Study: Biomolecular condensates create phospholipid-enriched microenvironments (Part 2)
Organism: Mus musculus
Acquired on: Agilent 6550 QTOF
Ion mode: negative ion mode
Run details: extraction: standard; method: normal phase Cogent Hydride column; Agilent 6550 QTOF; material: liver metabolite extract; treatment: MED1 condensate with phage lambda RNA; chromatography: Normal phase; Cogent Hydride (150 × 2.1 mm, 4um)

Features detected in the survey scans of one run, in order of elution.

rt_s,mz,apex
90,269.139,3.0e4
90,385.296,2.3e4
90,448.175,2.2e4
90,286.073,2.2e4
90,299.223,1.9e4
90,386.286,1.8e4
90,341.197,1.2e4
91,285.207,2.8e4
91,439.261,2.3e4
91,210.986,2.2e4
91,218.965,2.0e4
91,236.003,2.0e4
91,351.226,1.7e4
91,271.191,1.7e4
91,264.997,1.6e4
91,351.011,1.5e4
91,327.217,1.5e4
91,283.049,1.5e4
91,405.291,1.5e4
91,447.008,1.4e4
91,334.014,1.3e4
91,241.000,1.3e4
91,301.002,1.2e4
91,237.000,1.2e4
91,312.012,1.2e4
91,218.008,1.2e4
91,392.007,1.1e4
91,402.010,1.1e4
91,755.025,1.1e4
92,230.993,4.1e4
92,388.298,3.7e4
92,467.295,2.9e4
92,449.099,2.1e4
92,418.270,1.9e4
92,397.003,1.7e4
92,326.029,1.6e4
92,173.056,1.6e4
92,435.083,1.5e4
92,411.011,1.4e4
92,365.009,1.4e4
92,138.891,1.3e4
92,361.008,1.2e4
92,394.002,1.2e4
92,100.961,1.2e4
92,168.008,1.2e4
93,437.139,2.9e4
93,352.997,2.7e4
93,521.108,2.5e4
93,385.003,2.4e4
93,375.983,2.4e4
93,231.102,2.2e4
93,320.996,2.1e4
93,429.010,1.8e4
93,270.994,1.7e4
93,370.998,1.7e4
93,190.996,1.6e4
93,329.233,1.5e4
93,379.006,1.5e4
93,443.012,1.3e4
93,366.017,1.2e4
93,286.000,1.2e4
93,585.536,1.1e4
93,781.026,1.1e4
93,599.551,1.1e4
94,427.022,4.4e4
94,117.019,3.1e4
94,402.277,1.9e4
94,335.005,1.9e4
94,328.993,1.8e4
94,609.030,1.6e4
94,333.010,1.5e4
94,313.006,1.4e4
94,156.007,1.4e4
94,289.002,1.4e4
94,436.280,1.3e4
94,196.986,1.3e4
94,332.012,1.2e4
94,451.014,1.2e4
94,741.025,1.1e4
95,420.288,3.8e4
95,253.000,2.6e4
95,89.024,2.4e4
95,341.157,1.9e4
95,247.091,1.7e4
95,422.288,1.7e4
95,353.138,1.5e4
95,270.004,1.5e4
95,399.179,1.3e4
95,397.167,1.3e4
95,775.027,1.1e4
95,425.007,1.1e4
95,484.018,1.1e4
95,717.023,1.0e4
95,739.027,1.0e4
96,209.935,3.7e4
96,289.169,2.2e4
96,431.088,1.7e4
96,293.003,1.5e4
96,187.999,1.5e4
96,211.932,1.4e4
96,117.929,1.2e4
97,108.902,4.0e4
97,110.899,2.9e4
97,172.958,2.1e4
97,92.928,1.9e4
97,94.925,1.4e4
97,613.568,1.2e4
97,457.219,1.2e4
98,190.960,3.3e4
98,215.066,1.7e4
98,328.169,1.6e4
98,224.000,1.4e4
98,333.153,1.3e4
98,561.489,1.0e4
99,265.062,3.5e4
99,245.103,2.1e4
99,140.978,2.1e4
100,312.909,3.5e4
100,258.921,2.7e4
100,332.916,2.0e4
100,87.972,1.8e4
100,314.906,1.7e4
100,205.035,1.5e4
100,181.014,1.3e4
100,268.901,1.2e4
100,336.899,1.1e4
101,955.977,1.5e4
102,555.220,3.6e4
102,218.942,2.9e4
102,519.149,2.7e4
102,220.939,1.9e4
103,427.088,4.4e4
103,413.073,4.1e4
103,361.117,3.3e4
103,441.104,3.3e4
103,525.198,2.8e4
103,885.549,2.4e4
103,82.961,2.2e4
103,493.196,1.6e4
104,981.325,4.5e4
104,242.072,4.5e4
104,285.001,4.3e4
104,385.041,3.7e4
104,218.079,3.6e4
104,320.992,2.9e4
104,213.040,2.8e4
104,256.088,1.9e4
105,92.996,3.1e4
105,335.002,2.8e4
105,777.359,1.8e4
105,458.108,1.7e4
105,804.358,1.7e4
105,511.014,1.7e4
105,264.996,1.6e4
105,333.001,1.3e4
106,803.273,3.5e4
106,85.029,3.0e4
106,83.014,2.8e4
106,399.009,1.7e4
106,657.022,1.3e4
106,697.025,1.3e4
106,209.993,1.2e4
106,775.028,1.1e4
106,773.026,1.1e4
106,787.025,1.0e4
106,809.027,1.0e4
106,606.021,9.5e3
107,287.004,2.7e4
107,617.274,2.1e4
107,388.066,1.7e4
107,545.017,1.5e4
107,330.006,1.2e4
107,711.023,1.2e4
107,685.020,1.2e4
107,580.033,1.2e4
107,763.023,1.1e4
107,659.019,1.1e4
107,723.021,1.1e4
107,653.021,1.1e4
107,757.025,1.1e4
107,186.997,1.0e4
107,747.026,1.0e4
107,779.025,9.8e3
108,230.991,4.4e4
108,455.110,3.9e4
108,444.093,3.6e4
108,317.015,2.9e4
108,603.259,2.7e4
108,842.168,2.5e4
108,761.227,1.9e4
108,689.016,1.6e4
108,811.239,1.5e4
108,637.018,1.4e4
108,645.021,1.3e4
108,733.025,1.3e4
108,699.023,1.2e4
108,735.024,1.2e4
108,797.027,1.1e4
108,759.028,1.1e4
108,707.024,1.1e4
